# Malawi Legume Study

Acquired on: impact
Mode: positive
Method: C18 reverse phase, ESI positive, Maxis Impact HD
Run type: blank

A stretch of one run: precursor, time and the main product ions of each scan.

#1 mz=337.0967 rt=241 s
83.089:486 177.164:421 237.027:342 241.041:368 250.936:342 313.193:539 316.191:368 318.716:407 331.212:999 335.173:355

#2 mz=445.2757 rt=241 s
174.035:112 221.120:135 273.096:112 347.057:119 354.245:119 369.081:135 385.233:115 428.135:247 431.426:119 445.280:999

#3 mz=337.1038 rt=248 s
129.012:38 145.048:40 145.102:43 186.960:43 288.990:42 301.180:49 321.150:42 331.218:115 335.220:91 337.107:999

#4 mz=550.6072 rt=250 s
242.945:292 298.348:999 299.374:318 399.121:327 400.992:318 473.386:336 478.936:327 507.167:460 524.994:292 547.323:292

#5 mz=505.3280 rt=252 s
155.040:613 181.013:613 209.038:704 238.216:636 311.030:659 395.294:999 400.158:636 460.486:636 481.035:636 503.312:886

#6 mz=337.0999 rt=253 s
81.063:329 151.112:285 157.076:384 260.977:384 265.160:395 267.914:296 287.340:483 297.101:439 315.084:285 331.218:999

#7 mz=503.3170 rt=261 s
129.077:145 175.074:91 223.049:94 292.952:91 326.872:101 344.209:94 373.014:94 404.014:107 411.970:101 503.318:999

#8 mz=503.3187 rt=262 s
144.100:101 203.029:139 265.897:101 266.967:108 276.157:156 414.047:114 447.188:101 469.042:101 483.505:108 503.315:999

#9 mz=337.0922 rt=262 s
86.099:588 157.077:568 169.016:646 171.062:646 214.269:568 313.199:999 314.137:646 331.225:744 332.218:784 335.225:627

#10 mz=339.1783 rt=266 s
82.085:106 211.052:86 291.027:99 293.839:106 331.224:83 333.231:99 335.202:96 337.101:999 337.211:93 339.181:360

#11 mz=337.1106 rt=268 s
85.031:508 162.956:542 232.999:508 264.080:542 309.038:491 313.127:559 313.201:762 316.007:491 326.861:559 335.161:999

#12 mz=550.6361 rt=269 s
145.046:304 298.349:999 299.356:337 331.216:467 370.076:326 428.846:380 436.037:402 452.905:337 462.152:326 478.323:347

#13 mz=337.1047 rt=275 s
84.088:71 113.127:43 124.994:51 127.000:44 150.891:48 256.187:48 261.062:51 289.028:51 331.219:100 337.107:999

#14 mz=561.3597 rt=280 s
162.927:134 178.114:77 271.036:82 343.026:96 376.411:90 402.849:104 469.144:74 481.557:90 540.499:88 561.361:999

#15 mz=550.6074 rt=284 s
149.130:202 176.934:209 240.168:236 298.347:999 360.982:290 393.672:236 409.251:202 487.940:358 507.018:196 548.601:202

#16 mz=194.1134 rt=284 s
107.052:45 135.043:291 136.046:116 138.077:55 152.035:63 155.843:63 188.007:63 194.116:999

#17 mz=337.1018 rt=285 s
199.030:31 218.078:37 239.244:35 254.076:35 310.141:38 315.142:33 320.969:35 331.213:163 335.179:36 337.104:999

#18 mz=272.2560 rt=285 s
97.093:220 176.938:198 177.008:213 195.024:257 222.943:176 250.936:198 252.152:228 254.249:999 256.264:514 272.252:800

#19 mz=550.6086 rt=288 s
159.000:205 220.004:241 272.908:199 298.347:999 299.346:259 312.891:205 362.169:229 416.020:277 435.020:199 470.457:241

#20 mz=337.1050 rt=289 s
136.914:60 169.049:52 194.984:58 296.926:50 298.139:54 313.212:52 318.955:54 331.218:131 335.219:56 337.107:999

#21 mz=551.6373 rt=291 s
133.077:51 265.987:43 296.333:43 298.349:120 384.984:53 494.211:45 503.124:57 524.588:44 531.092:45 551.632:999

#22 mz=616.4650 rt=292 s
227.928:503 241.950:558 246.919:658 247.931:999 274.932:472 311.943:488 393.967:511 413.984:457 540.002:565 616.457:527

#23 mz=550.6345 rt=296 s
203.032:22 230.040:22 270.952:20 298.345:41 312.327:23 314.998:20 419.946:19 456.117:22 502.025:19 550.631:999

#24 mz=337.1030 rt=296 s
95.009:72 118.002:70 171.024:59 226.127:96 253.985:53 265.131:103 301.078:70 310.006:53 331.208:55 337.103:999

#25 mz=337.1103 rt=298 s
85.100:312 189.019:376 196.943:312 236.047:389 261.055:338 263.157:493 265.133:493 292.896:428 329.146:415 331.217:999

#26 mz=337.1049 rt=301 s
98.976:67 172.837:189 256.098:71 265.082:69 265.140:59 326.019:48 331.207:84 333.148:52 335.238:98 337.107:999

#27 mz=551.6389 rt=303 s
119.084:59 180.079:58 239.095:59 296.332:88 298.346:314 401.994:59 406.038:59 443.029:58 549.450:72 551.632:999

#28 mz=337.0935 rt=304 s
99.988:609 179.910:484 239.995:546 260.061:468 271.913:625 313.224:749 322.402:593 331.225:999 335.132:531 335.260:500

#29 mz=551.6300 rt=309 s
130.948:67 131.977:59 147.066:55 183.004:71 298.349:372 380.919:61 426.224:55 486.479:72 549.756:88 551.635:999

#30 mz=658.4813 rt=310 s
117.090:999 135.106:188 159.010:126 175.132:893 224.946:136 233.174:638 234.182:215 291.217:426 349.252:130 562.978:130

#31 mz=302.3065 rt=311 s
88.077:43 106.089:45 124.112:42 152.954:49 211.218:41 238.169:49 261.154:38 267.196:46 282.144:37 302.308:999

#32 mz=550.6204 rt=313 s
118.001:32 193.060:30 298.347:38 299.353:56 349.007:28 481.112:23 508.024:25 515.651:27 539.532:26 550.626:999

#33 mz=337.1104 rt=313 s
103.077:891 125.074:810 161.066:810 185.925:756 233.017:999 275.091:891 294.899:891 313.194:999 330.921:810 332.114:783

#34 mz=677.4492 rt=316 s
520.127:83 543.046:89 543.876:95 564.974:92 593.688:115 620.947:92 621.451:89 629.584:107 675.035:86 677.449:999

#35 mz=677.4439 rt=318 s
359.250:88 408.315:75 509.913:77 518.497:84 582.012:91 608.808:75 620.527:114 635.031:79 654.527:79 677.451:999

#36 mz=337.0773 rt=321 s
105.020:521 121.023:804 192.888:652 216.142:543 229.106:608 270.913:717 285.958:608 310.948:999 332.218:587 335.218:934

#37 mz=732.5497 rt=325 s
175.134:287 184.074:191 341.311:197 385.020:245 394.787:191 455.324:197 524.408:215 553.811:209 662.634:353 732.548:999

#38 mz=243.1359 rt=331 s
132.108:71 136.932:64 169.025:78 179.137:97 188.090:59 197.090:78 197.190:62 222.009:64 232.957:81 243.135:999

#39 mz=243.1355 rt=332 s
85.027:43 95.086:48 97.991:41 193.079:77 208.054:54 220.025:36 243.135:999

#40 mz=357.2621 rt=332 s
93.038:100 170.999:73 196.998:88 244.216:91 279.935:82 323.237:94 335.124:76 335.197:76 355.281:231 357.258:999

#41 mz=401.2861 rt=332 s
259.037:101 294.904:98 337.023:84 338.293:84 349.226:84 377.007:95 385.163:87 389.052:90 399.306:98 401.285:999

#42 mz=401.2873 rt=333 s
158.980:74 325.105:82 332.336:74 351.899:77 357.232:106 361.206:84 364.676:82 367.244:82 368.813:84 401.287:999

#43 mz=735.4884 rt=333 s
126.057:89 131.000:84 160.004:79 184.074:107 192.174:144 276.307:81 302.986:81 503.045:89 705.991:81 735.481:999

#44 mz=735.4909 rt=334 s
80.949:65 184.075:147 202.044:69 227.183:65 303.002:77 367.969:61 578.970:86 717.905:67 732.553:82 735.492:999

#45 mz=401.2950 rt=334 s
85.027:876 133.067:714 149.061:611 169.009:652 196.940:632 247.932:632 292.868:999 322.068:795 359.236:714 387.109:774

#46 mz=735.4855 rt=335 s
223.041:71 243.082:116 405.427:73 410.089:71 548.013:73 551.062:86 604.896:69 621.593:75 662.927:73 735.487:999

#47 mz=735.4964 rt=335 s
184.077:160 185.080:55 263.985:71 273.192:59 289.942:67 320.057:79 682.021:57 698.380:57 703.008:73 735.489:999

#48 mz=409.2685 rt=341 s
135.118:79 259.002:67 268.013:67 333.234:94 339.199:84 341.188:62 359.270:81 365.131:74 388.294:67 409.273:999

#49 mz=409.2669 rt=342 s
270.281:83 322.976:86 323.879:86 358.054:100 360.041:93 360.207:95 369.007:86 388.178:86 406.743:105 409.269:999

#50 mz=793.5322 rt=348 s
144.980:179 259.182:119 261.166:147 329.026:124 420.065:124 473.254:156 491.837:156 729.445:124 754.483:243 793.530:999

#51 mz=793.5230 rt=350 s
169.102:103 204.085:82 230.832:95 298.831:82 382.044:87 414.920:79 689.958:82 729.476:128 789.515:79 793.522:999

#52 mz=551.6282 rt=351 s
145.008:79 172.951:68 298.348:328 299.343:68 392.484:84 504.472:105 508.567:88 548.282:86 548.318:72 551.636:999

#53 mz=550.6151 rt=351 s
172.941:215 219.039:215 287.944:208 298.352:999 299.353:302 350.289:201 514.179:268 521.471:268 541.995:235 548.291:342

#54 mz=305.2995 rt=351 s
91.054:652 151.068:205 167.054:248 212.240:776 240.021:192 281.008:174 284.829:199 291.106:180 300.924:217 305.297:999

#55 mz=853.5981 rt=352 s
297.013:111 585.303:89 617.141:92 651.275:101 741.928:89 777.447:136 790.521:111 805.623:95 850.567:117 853.590:999

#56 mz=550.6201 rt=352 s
211.909:233 298.349:999 309.938:241 360.077:255 374.035:255 493.227:233 506.993:314 515.403:241 548.514:299 548.609:284

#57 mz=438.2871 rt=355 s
83.088:64 117.091:56 215.021:56 223.125:86 237.152:60 267.939:56 341.312:71 421.196:62 435.783:71 438.289:999

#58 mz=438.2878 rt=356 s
112.076:39 149.020:42 186.126:58 191.080:55 301.100:44 417.028:59 418.760:43 432.937:56 435.760:41 438.292:999

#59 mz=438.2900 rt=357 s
81.032:87 99.973:59 117.090:67 124.079:69 186.122:97 223.090:63 408.902:61 412.793:71 435.279:125 438.291:999

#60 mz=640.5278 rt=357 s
199.072:262 242.287:262 299.165:141 399.168:77 399.251:999 400.254:316 401.252:93 438.807:67 491.230:81 606.018:64

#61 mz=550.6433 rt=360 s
175.950:183 194.994:206 223.125:252 248.966:191 298.349:999 318.392:274 373.986:236 385.232:229 494.519:236 548.339:343

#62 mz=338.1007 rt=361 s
95.088:552 140.955:552 162.031:578 193.131:999 203.178:552 242.926:894 319.240:631 325.717:841 331.229:604 336.325:710

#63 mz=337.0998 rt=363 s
151.070:451 168.110:549 218.065:666 283.013:411 291.879:411 315.892:529 331.228:999 333.069:509 335.117:470 335.309:588

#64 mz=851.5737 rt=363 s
265.026:84 364.055:116 390.480:103 432.818:93 652.221:100 759.432:93 769.985:109 790.958:93 849.656:112 851.568:999

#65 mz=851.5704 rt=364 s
242.285:70 297.064:55 378.847:62 448.726:72 465.241:56 474.102:55 490.036:65 786.017:58 848.609:81 851.575:999

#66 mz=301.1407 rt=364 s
80.947:86 135.113:79 158.929:103 209.997:103 227.038:82 239.173:93 242.282:199 261.044:79 299.324:79 301.144:999

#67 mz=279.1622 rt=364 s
82.946:70 123.082:77 149.020:999 150.027:151 154.933:77 196.020:90 215.022:70 221.147:121 256.883:90 271.086:70

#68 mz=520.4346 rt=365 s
75.042:75 170.118:68 242.285:999 243.289:198 244.291:75 324.898:73 385.186:70 475.330:103 485.046:80 495.208:78

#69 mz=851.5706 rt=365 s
136.010:47 199.042:57 242.284:48 307.013:42 654.709:43 670.272:52 744.104:59 765.112:43 809.041:55 851.574:999

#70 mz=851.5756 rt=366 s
171.087:63 228.904:68 337.113:58 410.320:60 435.667:58 463.251:60 514.145:99 635.830:77 847.074:65 851.572:999

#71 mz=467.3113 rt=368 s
83.090:114 109.028:99 152.025:83 215.056:102 294.320:89 352.892:102 377.465:111 418.213:92 443.188:89 467.311:999

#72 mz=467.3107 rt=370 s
155.011:23 186.122:26 242.278:29 371.242:32 387.219:25 427.053:36 464.801:86 465.298:41 465.374:43 467.312:999

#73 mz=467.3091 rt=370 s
81.031:14 117.091:23 155.014:17 194.936:16 242.283:26 265.134:14 458.763:17 464.305:58 464.802:47 467.312:999

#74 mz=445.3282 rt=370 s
117.091:999 118.091:77 146.114:120 175.135:302 204.152:103 233.126:115 233.170:240 234.179:98 262.184:79 349.260:139

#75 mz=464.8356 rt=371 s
99.083:619 117.094:666 156.043:738 186.123:809 210.939:738 339.205:619 419.195:666 442.083:785 463.245:928 463.275:999

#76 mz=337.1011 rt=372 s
109.104:78 131.076:59 135.113:75 181.044:80 293.044:71 308.923:89 330.007:82 335.223:75 335.254:105 337.106:999

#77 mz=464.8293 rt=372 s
81.030:291 117.089:336 157.108:390 375.853:490 392.185:399 434.145:309 447.303:336 463.066:327 463.202:336 463.283:999

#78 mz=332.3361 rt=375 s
91.053:109 149.059:47 214.921:38 240.265:152 241.279:43 262.934:46 312.257:36 330.311:63 330.336:73 332.333:999

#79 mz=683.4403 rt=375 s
153.994:65 262.094:70 284.325:85 347.164:63 537.768:68 582.594:78 592.052:88 597.276:70 599.336:88 683.443:999

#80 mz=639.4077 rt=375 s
224.966:81 229.055:90 277.148:93 282.279:87 407.885:81 500.661:78 569.011:102 637.355:87 637.484:84 639.409:999

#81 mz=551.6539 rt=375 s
77.058:444 117.878:777 212.152:460 298.351:999 299.113:650 358.138:428 461.266:571 465.249:555 482.358:523 527.617:586

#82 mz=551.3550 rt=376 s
135.095:133 219.016:180 231.165:137 252.163:156 255.217:133 298.345:478 369.336:133 470.720:133 549.505:170 551.354:999

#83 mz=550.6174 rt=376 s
192.990:486 281.239:432 298.348:999 300.341:419 322.017:419 325.117:445 328.174:445 452.212:432 461.268:513 496.527:419

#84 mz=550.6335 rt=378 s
104.107:32 184.073:32 223.141:29 256.937:30 296.331:29 298.343:44 423.201:28 457.130:29 519.036:45 550.631:999

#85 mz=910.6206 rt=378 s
167.084:225 345.145:225 345.241:218 353.220:250 367.040:234 559.170:274 885.113:242 901.635:209 907.453:218 910.618:999

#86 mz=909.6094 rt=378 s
95.051:52 232.072:59 408.181:52 582.740:52 650.081:49 775.366:59 789.481:57 877.523:55 907.684:76 909.614:999

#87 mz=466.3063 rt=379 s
116.971:146 167.039:152 295.322:225 301.104:167 311.207:152 413.176:157 463.304:424 464.297:293 464.803:162 466.311:999

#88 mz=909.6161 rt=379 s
90.981:56 318.069:54 323.002:58 373.658:56 572.035:49 576.336:51 645.324:98 698.442:56 875.718:56 909.612:999

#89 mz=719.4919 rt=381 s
133.086:74 313.262:101 358.077:80 374.290:129 383.049:80 407.081:74 679.461:95 690.446:80 716.425:83 719.492:999

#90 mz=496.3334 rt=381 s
133.085:105 242.289:105 257.255:116 388.273:109 442.036:119 451.034:105 455.034:112 461.536:95 466.544:112 496.331:999

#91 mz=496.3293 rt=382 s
89.061:42 233.175:33 313.274:42 322.338:51 331.230:44 394.761:52 475.305:40 476.300:33 494.364:40 496.334:999

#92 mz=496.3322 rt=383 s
117.093:26 152.065:27 291.216:30 313.277:73 359.714:24 488.992:25 493.312:69 493.832:31 494.813:32 496.331:999

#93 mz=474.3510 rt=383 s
87.048:107 99.083:113 115.077:92 117.090:999 135.006:123 175.131:328 233.182:116 314.853:92 393.989:86 435.372:113

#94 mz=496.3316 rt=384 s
117.091:14 136.932:12 186.121:19 247.067:11 313.273:33 421.786:14 493.331:16 493.828:33 494.363:28 496.332:999

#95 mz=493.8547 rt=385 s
117.092:999 154.837:480 157.101:415 176.146:415 215.147:830 231.095:415 273.187:441 415.367:467 464.311:571 485.371:415

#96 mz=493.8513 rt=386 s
117.090:999 139.078:507 186.126:478 219.972:478 233.174:717 244.161:422 261.151:422 339.254:436 392.101:563 485.842:464

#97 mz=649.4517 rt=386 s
85.026:53 243.029:43 310.305:41 366.035:46 369.021:49 552.438:61 560.051:53 587.070:46 633.842:64 649.447:999

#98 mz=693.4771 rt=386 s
126.028:59 208.930:65 263.980:63 310.116:65 534.537:53 541.029:55 622.055:63 624.974:103 634.616:53 693.476:999

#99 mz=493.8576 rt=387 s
157.105:680 175.135:723 186.124:999 244.164:723 249.158:765 268.179:935 322.351:871 416.742:680 419.390:723 450.177:659

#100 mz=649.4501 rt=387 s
134.091:105 303.142:94 310.977:91 339.194:85 395.807:97 509.390:123 596.922:88 597.053:82 641.881:126 649.448:999

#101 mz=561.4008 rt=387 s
89.062:43 117.089:42 160.139:51 251.080:59 319.038:39 322.292:72 427.679:50 435.844:41 486.334:45 561.399:999

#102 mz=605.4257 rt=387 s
243.291:146 331.917:103 334.890:97 342.301:156 452.511:123 475.004:90 562.155:113 584.333:216 596.139:103 605.425:999

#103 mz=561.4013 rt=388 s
133.089:93 143.008:95 287.227:112 288.122:95 496.321:79 500.543:95 508.040:93 545.470:71 559.392:76 561.401:999

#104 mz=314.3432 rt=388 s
105.034:68 125.082:90 145.020:88 149.059:104 168.065:68 267.973:74 281.196:77 296.329:79 312.369:156 314.343:999

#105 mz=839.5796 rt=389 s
421.264:80 428.277:77 430.047:85 434.838:101 544.392:83 579.577:109 663.324:91 712.981:91 828.457:83 839.573:999

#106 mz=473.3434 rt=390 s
85.102:126 108.086:261 117.094:173 137.083:88 146.110:96 175.132:115 233.176:102 309.216:91 464.321:107 473.348:999

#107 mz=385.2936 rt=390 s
89.055:55 143.016:45 209.038:37 229.131:34 231.985:31 296.689:37 303.187:43 324.331:140 325.327:31 385.294:999

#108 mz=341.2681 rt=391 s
121.094:81 153.166:64 163.075:123 177.025:46 237.212:66 242.155:61 270.976:50 273.099:79 303.234:55 341.265:999

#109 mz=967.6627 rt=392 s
115.962:103 131.985:129 157.843:273 168.064:103 242.288:103 486.544:118 597.826:140 865.288:103 867.651:129 967.657:999

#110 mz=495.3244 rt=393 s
97.910:95 173.018:111 202.105:92 203.046:107 313.269:231 322.343:120 369.813:120 453.348:85 486.335:98 495.327:999

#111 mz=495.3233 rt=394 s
88.039:83 145.106:81 188.114:89 274.284:110 322.340:89 347.172:78 411.151:123 415.263:78 492.312:138 495.325:999

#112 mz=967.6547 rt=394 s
129.102:73 154.934:73 422.208:76 556.045:73 621.120:73 703.019:73 789.341:70 846.454:65 894.931:84 967.654:999

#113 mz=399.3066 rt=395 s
85.030:37 139.006:34 184.027:52 187.046:33 288.927:36 305.939:42 339.223:41 361.156:41 382.338:38 399.311:999

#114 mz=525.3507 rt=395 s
88.039:95 260.071:87 327.206:82 328.216:93 341.310:180 342.310:167 354.298:119 509.408:113 522.601:126 525.356:999

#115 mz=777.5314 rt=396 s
156.988:57 266.947:51 287.002:51 294.892:49 448.186:51 473.574:82 705.499:49 734.876:72 735.002:51 777.530:999

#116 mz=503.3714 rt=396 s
101.096:259 117.090:999 118.096:150 157.131:106 175.135:620 204.157:206 262.202:103 292.241:100 337.204:144 501.335:176

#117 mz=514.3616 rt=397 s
81.032:307 117.092:999 135.107:77 175.134:322 186.126:153 215.144:164 233.177:195 291.217:180 313.195:70 429.291:84

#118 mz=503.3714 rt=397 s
115.075:267 117.091:999 118.094:167 146.110:217 175.134:923 204.156:219 233.174:224 291.218:126 349.256:78 407.310:87
